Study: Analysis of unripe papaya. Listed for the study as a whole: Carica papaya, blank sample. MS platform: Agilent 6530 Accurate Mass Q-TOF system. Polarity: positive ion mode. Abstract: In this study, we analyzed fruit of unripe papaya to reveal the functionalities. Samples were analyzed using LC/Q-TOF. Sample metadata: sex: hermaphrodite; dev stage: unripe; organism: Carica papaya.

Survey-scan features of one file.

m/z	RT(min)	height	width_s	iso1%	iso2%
176.028	12.51	1.3e3	6	-	-
175.976	12.53	2.7e3	34	-	-
204.985	12.53	1.2e3	4	-	-
186.961	12.53	1.3e3	1	-	-
99.968	12.54	1.4e3	48	-	-
189.965	12.55	1.2e3	4	-	-
112.957	12.56	1.4e3	11	-	-
121.138	12.56	1.5e3	5	-	-
154.967	12.59	1.3e3	10	-	-
172.970	12.64	1.4e3	4	-	-
139.965	12.64	1.7e3	1	-	-
237.981	12.64	1.4e3	10	-	-
114.982	12.65	1.4e3	29	-	-
191.954	12.66	2.4e3	58	-	-
100.932	12.68	1.2e3	7	-	-
694.140	12.69	1.3e3	11	-	-
99.926	12.74	1.5e3	8	-	-
140.954	12.76	2.8e3	36	-	-
189.965	12.76	1.4e3	5	-	-
59.051	12.77	1.2e3	3	-	-
142.963	12.79	1.5e3	9	-	-
157.965	12.80	1.8e3	7	-	-
139.965	12.81	1.4e3	6	-	-
154.967	12.81	1.2e3	6	-	-
182.982	12.81	2.7e3	20	-	-
112.957	12.83	1.3e3	8	-	-
158.000	12.83	2.1e3	17	-	-
189.966	12.83	1.2e3	6	-	-
237.979	12.85	1.4e3	11	-	-
75.026	12.86	1.5e3	5	-	-
121.138	12.88	1.5e3	1	-	-
157.967	12.89	1.5e3	3	-	-
111.984	12.91	1.3e3	26	-	-
99.926	12.91	1.4e3	7	-	-
131.930	12.92	1.9e3	26	-	-
143.960	12.94	1.3e3	16	-	-
694.141	12.94	1.3e3	20	-	-
130.927	12.94	1.2e3	3	-	-
204.983	12.95	1.3e3	11	-	-
130.925	12.98	1.4e3	21	-	-
150.043	12.98	1.3e3	2	-	-
100.931	12.99	1.3e3	2	-	-
237.977	13.01	1.2e3	6	-	-
139.968	13.01	1.2e3	6	-	-
189.964	13.03	1.3e3	3	-	-
122.053	13.03	2.5e3	21	-	-
99.926	13.04	1.4e3	17	-	-
157.965	13.05	1.9e3	20	-	-
233.982	13.05	1.2e3	2	-	-
143.960	13.08	1.3e3	5	-	-
172.969	13.09	1.2e3	5	-	-
249.995	13.10	2.8e3	24	-	-
142.962	13.10	1.4e3	9	-	-
182.982	13.11	2.4e3	22	-	-
186.962	13.11	1.3e3	4	-	-
111.985	13.12	1.6e3	2	-	-
191.954	13.13	2.0e3	18	-	-
140.956	13.13	2.1e3	3	-	-
204.982	13.13	1.4e3	3	-	-
139.966	13.17	1.5e3	7	-	-
87.925	13.18	1.7e3	94	-	-
140.953	13.19	2.7e3	6	-	-
204.983	13.19	1.3e3	2	-	-
143.961	13.20	1.1e3	6	-	-
114.982	13.20	1.2e3	13	-	-
111.984	13.21	1.5e3	51	-	-
154.965	13.22	1.1e3	7	-	-
191.953	13.22	1.9e3	14	-	-
139.965	13.22	1.2e3	2	-	-
199.997	13.23	1.5e3	1	-	-
142.963	13.24	1.3e3	7	-	-
200.000	13.25	1.5e3	28	-	-
121.139	13.25	1.4e3	5	-	-
139.968	13.26	1.3e3	6	-	-
959.963	13.26	1.5e3	21	-	-
140.953	13.27	2.8e3	43	-	-
117.933	13.30	1.2e3	2	-	-
204.983	13.30	1.4e3	8	-	-
142.963	13.30	1.2e3	4	-	-
154.968	13.32	1.4e3	8	-	-
186.960	13.33	1.3e3	7	-	-
139.968	13.34	1.2e3	4	-	-
249.992	13.37	2.1e3	1	-	-
249.995	13.38	2.1e3	11	-	-
142.964	13.39	1.4e3	5	-	-
122.053	13.42	2.5e3	21	-	-
182.982	13.44	2.5e3	56	-	-
191.954	13.49	1.3e3	13	-	-
70.958	13.49	1.2e3	18	-	-
109.944	13.52	1.2e3	9	-	-
131.930	13.56	1.2e3	10	-	-
143.032	13.56	1.1e3	1	-	-
142.963	13.57	1.5e3	12	-	-
186.962	13.58	1.4e3	9	-	-
139.966	13.58	1.2e3	5	-	-
154.967	13.59	1.2e3	19	-	-
122.055	13.61	2.2e3	2	-	-
959.964	13.62	1.4e3	21	-	-
112.957	13.64	1.3e3	20	-	-
172.972	13.65	1.3e3	1	-	-
